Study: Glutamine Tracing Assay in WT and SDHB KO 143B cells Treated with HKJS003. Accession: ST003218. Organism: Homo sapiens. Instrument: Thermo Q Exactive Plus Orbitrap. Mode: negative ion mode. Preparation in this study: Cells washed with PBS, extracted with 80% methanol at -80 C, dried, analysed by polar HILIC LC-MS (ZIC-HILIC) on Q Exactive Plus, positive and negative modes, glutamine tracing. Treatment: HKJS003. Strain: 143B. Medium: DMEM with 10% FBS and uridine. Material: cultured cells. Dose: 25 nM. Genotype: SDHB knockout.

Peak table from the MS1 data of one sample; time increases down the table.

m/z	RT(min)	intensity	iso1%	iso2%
101.034	9.74	5.7e4	-	-
240.984	9.74	5.4e4	-	-
302.147	9.75	4.9e4	-	-
196.950	9.77	1.8e5	-	-
225.061	9.77	1.7e5	-	-
129.031	9.77	1.3e5	-	-
136.961	9.77	7.1e4	-	-
132.041	9.77	7.1e4	-	-
495.183	9.77	3.5e5	-	-
481.167	9.79	3.7e5	27	-
509.199	9.79	2.1e5	26	-
467.152	9.79	1.4e5	22	-
78.960	9.79	1.0e5	-	-
172.142	9.79	8.4e4	-	-
99.008	9.79	7.1e4	-	-
277.034	9.79	6.8e4	-	-
144.110	9.79	6.8e4	-	-
438.181	9.79	6.5e4	-	-
119.072	9.79	6.1e4	-	-
308.099	9.79	5.8e4	-	-
308.058	9.79	5.4e4	-	-
532.843	9.79	6.0e4	-	-
313.116	9.81	1.8e5	-	-
212.094	9.81	1.2e5	-	-
314.113	9.81	1.1e5	-	-
104.034	9.81	9.0e4	-	-
496.186	9.81	8.8e4	-	-
454.839	9.81	7.4e4	-	-
434.865	9.81	7.2e4	-	-
110.975	9.81	5.6e4	-	-
269.916	9.81	5.5e4	-	-
326.935	9.81	5.1e4	-	-
423.162	9.84	3.7e5	23	-
236.903	9.84	3.5e5	-	-
196.062	9.84	1.6e5	-	-
155.035	9.84	1.3e5	-	-
159.030	9.84	1.3e5	-	-
174.067	9.84	1.2e5	-	-
96.976	9.84	9.4e4	-	-
140.046	9.84	8.4e4	-	-
264.101	9.84	6.8e4	-	-
249.090	9.84	5.4e4	-	-
213.149	9.84	5.4e4	-	-
112.936	9.84	4.9e4	-	-
437.177	9.84	2.4e5	-	-
265.148	9.84	9.7e4	-	-
182.996	9.86	2.1e5	-	-
203.067	9.86	1.9e5	-	-
133.991	9.86	1.8e5	-	-
274.141	9.86	1.7e5	-	-
395.130	9.86	1.5e5	14	-
387.010	9.86	1.3e5	-	-
132.039	9.86	8.9e4	-	-
236.096	9.86	7.8e4	-	-
209.081	9.86	7.2e4	-	-
159.102	9.86	6.5e4	-	-
409.146	9.87	3.9e5	21	5
535.038	9.87	2.0e5	23	-
194.900	9.89	2.2e5	-	-
152.985	9.89	1.6e5	-	-
136.990	9.89	1.5e5	-	-
198.893	9.89	1.2e5	-	-
208.084	9.89	1.0e5	-	-
164.115	9.89	8.7e4	-	-
394.847	9.89	5.4e4	-	-
94.040	9.91	7.6e4	-	-
200.173	9.91	6.1e4	-	-
136.949	9.91	6.0e4	-	-
723.915	9.91	5.8e4	-	-
119.035	9.91	5.4e4	-	-
88.003	9.91	5.4e4	-	-
155.071	9.91	4.9e4	-	-
663.025	9.91	4.9e4	27	-
625.949	9.93	9.5e4	-	-
545.969	9.93	8.4e4	-	-
127.075	9.93	8.0e4	-	-
429.013	9.93	6.4e4	-	-
74.992	9.93	5.9e4	-	-
103.998	9.93	5.4e4	-	-
226.996	9.94	9.7e4	-	-
573.964	9.94	8.3e4	34	30
509.977	9.96	3.6e5	19	-
263.475	9.96	3.5e5	-	-
184.998	9.96	1.5e5	-	-
170.996	9.96	1.4e5	-	-
530.949	9.96	1.1e5	-	-
264.971	9.96	7.7e4	-	-
145.086	9.96	7.6e4	-	-
603.967	9.96	7.5e4	-	-
264.473	9.96	7.5e4	-	-
143.035	9.96	7.4e4	-	-
531.948	9.96	6.8e4	32	-
220.084	9.96	6.7e4	-	-
137.986	9.96	4.9e4	-	-
426.023	9.98	3.7e5	-	-
502.921	9.98	8.7e4	-	-
323.029	9.98	8.3e4	-	-
84.019	9.98	7.9e4	-	-
428.016	9.98	7.8e4	-	-
563.033	9.98	7.2e4	-	-
132.041	9.98	6.4e4	-	-
111.044	9.98	6.1e4	-	-
80.010	9.98	5.9e4	-	-
153.066	9.98	5.4e4	-	-
101.034	9.98	5.2e4	-	-
569.055	9.99	3.5e5	58	11
129.031	10.01	1.2e5	-	-
664.974	10.01	2.3e5	29	13
565.012	10.01	1.1e5	-	-
263.975	10.01	5.5e4	-	-
272.000	10.03	3.0e5	-	-
685.007	10.03	1.5e5	21	7
587.031	10.03	1.1e5	16	-
190.048	10.03	1.1e5	-	-
87.039	10.03	7.9e4	-	-
159.102	10.03	6.1e4	-	-
117.020	10.05	1.9e5	-	-
194.062	10.05	1.1e5	-	-
112.936	10.05	5.6e4	-	-
296.820	10.08	1.0e5	20	-
179.884	10.08	9.4e4	-	-
101.018	10.08	8.5e4	-	-
371.925	10.08	6.2e4	-	-
197.058	10.08	6.1e4	-	-
308.979	10.08	5.7e4	-	-
354.839	10.08	7.8e4	-	-
193.065	10.10	1.2e5	-	-
129.038	10.10	8.0e4	-	-
126.019	10.10	7.3e4	-	-
293.129	10.10	6.3e4	-	-
289.116	10.10	6.3e4	-	-
123.038	10.10	5.2e4	-	-
426.012	10.11	6.2e4	-	-
314.880	10.13	1.3e5	-	-
180.077	10.13	6.5e4	-	-
362.051	10.13	5.6e4	-	-
418.970	10.13	5.0e4	-	-
319.044	10.13	2.3e5	10	-
197.083	10.15	6.1e4	-	-
136.040	10.15	5.6e4	-	-
93.000	10.15	5.1e4	-	-
241.012	10.18	1.9e5	5	-
117.020	10.20	1.6e5	-	-
182.963	10.20	1.1e5	-	-
571.199	10.20	8.8e4	31	-
454.977	10.20	5.7e4	-	-
585.215	10.20	8.0e4	23	-
378.982	10.22	2.1e5	8	-
349.055	10.22	2.0e5	9	-
416.967	10.22	1.9e5	13	-
199.001	10.22	1.4e5	-	-
476.959	10.22	1.3e5	9	-
182.046	10.22	9.1e4	-	-
215.093	10.22	7.6e4	-	-
111.008	10.22	6.0e4	-	-
122.071	10.22	5.5e4	-	-
541.035	10.23	7.8e4	-	-
498.942	10.23	5.0e4	-	-
629.276	10.25	1.7e5	35	9
115.014	10.25	1.6e5	-	-
104.024	10.25	1.2e5	-	-
148.062	10.25	1.1e5	-	-
643.292	10.25	1.0e5	38	-
115.050	10.25	9.9e4	-	-
84.019	10.25	9.6e4	-	-
123.030	10.25	9.4e4	-	-
337.000	10.25	8.6e4	-	-
118.004	10.25	8.4e4	-	-
144.019	10.25	8.4e4	-	-
155.107	10.25	6.7e4	-	-
252.100	10.25	6.7e4	-	-
197.058	10.25	6.2e4	-	-
187.073	10.25	6.1e4	-	-
119.043	10.25	6.0e4	-	-
425.081	10.25	3.0e5	-	-
563.114	10.25	2.8e5	22	6
430.098	10.25	2.6e5	-	-
309.097	10.25	1.1e5	-	-
601.245	10.25	8.1e4	-	-
426.079	10.25	5.8e4	-	-
401.061	10.27	3.4e5	14	-
445.016	10.27	2.4e5	10	-
76.003	10.27	2.2e5	-	-
615.260	10.27	2.1e5	-	-
431.095	10.27	1.7e5	22	-
140.046	10.27	1.5e5	-	-
191.093	10.27	1.4e5	-	-
308.101	10.27	1.3e5	-	-
143.035	10.27	1.3e5	-	-
177.041	10.27	1.3e5	-	-
137.046	10.27	1.1e5	-	-
176.057	10.27	1.0e5	-	-
180.077	10.27	9.2e4	-	-
94.040	10.27	8.9e4	-	-
158.054	10.27	8.8e4	-	-
218.068	10.27	8.5e4	-	-
117.045	10.27	8.4e4	-	-
212.057	10.27	8.3e4	-	-
79.029	10.27	7.6e4	-	-
167.057	10.27	7.5e4	-	-
201.089	10.27	7.2e4	-	-
192.077	10.27	6.8e4	-	-
164.065	10.27	6.4e4	-	-
119.035	10.27	6.1e4	-	-
290.090	10.28	5.3e4	-	-
94.003	10.30	2.2e5	-	-
229.084	10.30	1.5e5	-	-
211.073	10.30	1.4e5	-	-
176.046	10.30	1.3e5	-	-
176.082	10.30	1.1e5	-	-
141.030	10.30	1.1e5	-	-
172.051	10.30	1.0e5	-	-
220.084	10.30	9.1e4	-	-
219.088	10.30	8.7e4	-	-
207.088	10.30	8.6e4	-	-
97.003	10.30	8.2e4	-	-
123.038	10.30	8.2e4	-	-
189.041	10.30	8.2e4	-	-
108.032	10.30	7.8e4	-	-
168.041	10.30	7.2e4	-	-
96.044	10.30	6.1e4	-	-
221.068	10.30	5.8e4	-	-
260.115	10.30	5.3e4	-	-
403.009	10.30	2.9e5	22	-
616.263	10.30	6.6e4	-	-
489.077	10.32	1.7e5	-	-
511.178	10.32	7.0e4	-	-
370.979	10.32	7.0e4	-	-
93.000	10.32	5.2e4	-	-
286.119	10.34	2.4e5	-	-
275.089	10.34	9.4e4	-	-
497.163	10.34	7.9e4	24	-
268.096	10.34	5.6e4	-	-
173.118	10.34	5.2e4	-	-
282.100	10.35	5.4e4	-	-
287.116	10.37	1.6e5	-	-
198.917	10.37	1.5e5	-	-
281.103	10.37	1.3e5	-	-
226.942	10.37	1.0e5	-	-
352.850	10.37	9.1e4	-	-
282.963	10.37	7.0e4	-	-
113.060	10.37	5.6e4	-	-
155.045	10.42	7.4e4	-	-
88.003	10.42	5.9e4	-	-
98.973	10.42	5.8e4	-	-
213.149	10.42	5.7e4	-	-
117.020	10.44	2.5e5	-	-
271.057	10.44	2.3e5	9	-
89.013	10.44	1.7e5	-	-
203.057	10.44	1.4e5	-	-
185.046	10.44	1.3e5	-	-
104.024	10.44	1.1e5	-	-
147.055	10.44	9.6e4	-	-
158.054	10.44	9.1e4	-	-
129.031	10.44	7.9e4	-	-
160.070	10.44	7.1e4	-	-
108.032	10.44	7.0e4	-	-
227.068	10.44	6.8e4	-	-
238.910	10.44	6.5e4	-	-
106.036	10.44	5.8e4	-	-
109.003	10.44	5.7e4	-	-
167.057	10.44	5.7e4	-	-
199.098	10.44	5.2e4	-	-
139.014	10.44	5.0e4	-	-
388.993	10.45	8.9e4	15	-
252.924	10.47	8.7e4	-	-
159.102	10.47	6.1e4	-	-
196.928	10.47	5.9e4	-	-
356.862	10.47	5.2e4	-	-
155.070	10.47	4.9e4	-	-
168.980	10.49	4.0e5	-	-
174.946	10.49	4.0e5	-	-
336.888	10.49	9.8e4	-	-
275.872	10.49	8.9e4	-	-
201.089	10.49	6.6e4	-	-
164.057	10.49	5.2e4	-	-
137.046	10.51	1.0e5	-	-
130.094	10.51	5.7e4	-	-
241.059	10.51	5.0e4	-	-
117.020	10.54	1.6e5	-	-
189.041	10.54	7.4e4	-	-
174.041	10.54	6.4e4	-	-
153.091	10.54	6.1e4	-	-
103.998	10.54	5.9e4	-	-
113.060	10.54	5.9e4	-	-
136.948	10.54	5.8e4	-	-
180.041	10.54	5.5e4	-	-
136.014	10.54	5.2e4	-	-
133.065	10.54	5.1e4	-	-
176.065	10.54	5.0e4	-	-
111.044	10.54	4.9e4	-	-
338.067	10.56	1.3e5	-	-
350.861	10.56	7.1e4	-	-
238.870	10.56	5.6e4	-	-
220.900	10.56	5.1e4	-	-
648.135	10.57	7.4e4	-	-
649.132	10.57	7.2e4	48	-
216.853	10.59	1.9e5	-	-
192.911	10.59	1.7e5	-	-
158.943	10.59	1.1e5	-	-
294.831	10.59	9.9e4	-	-
136.961	10.59	9.1e4	-	-
234.914	10.59	8.1e4	-	-
196.885	10.59	5.5e4	-	-
156.066	10.59	5.2e4	-	-
196.902	10.61	1.2e5	-	-
240.037	10.61	7.7e4	-	-
155.107	10.61	6.4e4	-	-
93.000	10.61	5.4e4	-	-
132.041	10.61	5.0e4	-	-
236.023	10.64	4.3e5	11	-
272.884	10.64	4.1e5	-	-
273.883	10.64	9.3e4	-	-
178.902	10.64	6.2e4	-	-
266.901	10.66	3.9e5	-	-
162.893	10.66	6.2e4	-	-
259.013	10.66	5.9e4	-	-
88.987	10.68	1.4e5	-	-
244.952	10.71	9.3e4	-	-
117.020	10.73	1.6e5	-	-
588.076	10.74	5.9e4	59	-
286.119	10.74	5.4e4	-	-
275.089	10.76	2.0e5	8	6
240.871	10.76	8.6e4	-	-
99.044	10.76	6.8e4	-	-
234.872	10.76	6.0e4	-	-
174.041	10.76	5.8e4	-	-
285.122	10.76	5.3e4	-	-
673.081	10.78	3.1e5	-	-
638.145	10.78	9.6e4	-	-
135.038	10.78	7.0e4	-	-
94.040	10.78	6.9e4	-	-
167.057	10.78	6.7e4	-	-
164.065	10.78	5.5e4	-	-
243.062	10.78	5.4e4	-	-
131.044	10.78	5.3e4	-	-
237.871	10.78	5.2e4	-	-
639.142	10.78	1.0e5	39	-
311.084	10.78	9.6e4	25	-
309.581	10.78	9.5e4	-	-
644.159	10.78	6.5e4	-	-
266.090	10.78	5.8e4	-	-
633.128	10.78	5.4e4	-	-
643.161	10.78	4.8e4	-	-
620.171	10.80	4.0e5	-	-
679.095	10.80	1.5e5	63	-
111.044	10.80	5.9e4	-	-
97.028	10.80	5.8e4	-	-
267.087	10.80	5.5e4	-	-
615.155	10.81	3.6e5	-	-
614.157	10.81	3.5e5	-	-
307.578	10.81	3.5e5	-	-
674.078	10.81	2.9e5	47	17
668.064	10.81	1.3e5	-	-
677.099	10.81	8.8e4	-	-
671.074	10.81	5.0e4	-	-
308.076	10.83	3.1e5	45	-
305.069	10.83	2.4e5	45	-
310.585	10.83	2.1e5	-	-
310.085	10.83	2.0e5	-	-
672.083	10.83	1.9e5	-	-
273.002	10.83	1.7e5	-	-
252.068	10.83	1.2e5	-	-
669.062	10.83	1.1e5	45	-
251.071	10.83	1.1e5	-	-
667.066	10.83	1.0e5	-	-
248.054	10.83	9.7e4	-	-
138.970	10.83	9.3e4	-	-
715.129	10.83	9.2e4	-	-
306.575	10.83	7.5e4	-	-
346.983	10.83	5.3e4	-	-
87.019	10.83	5.2e4	-	-
229.046	10.83	3.4e5	8	-
678.097	10.83	1.6e5	-	-
404.044	10.85	9.1e4	-	-
372.927	10.85	5.1e4	-	-
345.025	10.88	1.3e5	-	-
182.046	10.88	9.1e4	-	-
248.061	10.88	7.9e4	17	-
370.969	10.88	7.9e4	-	-
374.943	10.88	7.0e4	14	-
409.061	10.88	6.9e4	-	-
216.981	10.88	5.7e4	-	-
136.891	10.90	2.7e5	-	-
228.089	10.90	2.5e5	-	-
194.936	10.90	2.0e5	-	-
158.035	10.90	1.8e5	-	-
158.071	10.90	1.7e5	-	-
241.084	10.90	1.6e5	-	-
155.035	10.90	1.6e5	-	-
255.100	10.90	1.5e5	-	-
172.051	10.90	1.2e5	-	-
220.084	10.90	1.0e5	-	-
251.105	10.90	1.0e5	-	-
257.116	10.90	8.4e4	-	-
268.096	10.90	6.9e4	-	-
264.101	10.90	6.7e4	-	-
221.068	10.90	6.3e4	-	-
226.085	10.90	5.9e4	-	-
160.070	10.90	5.8e4	-	-
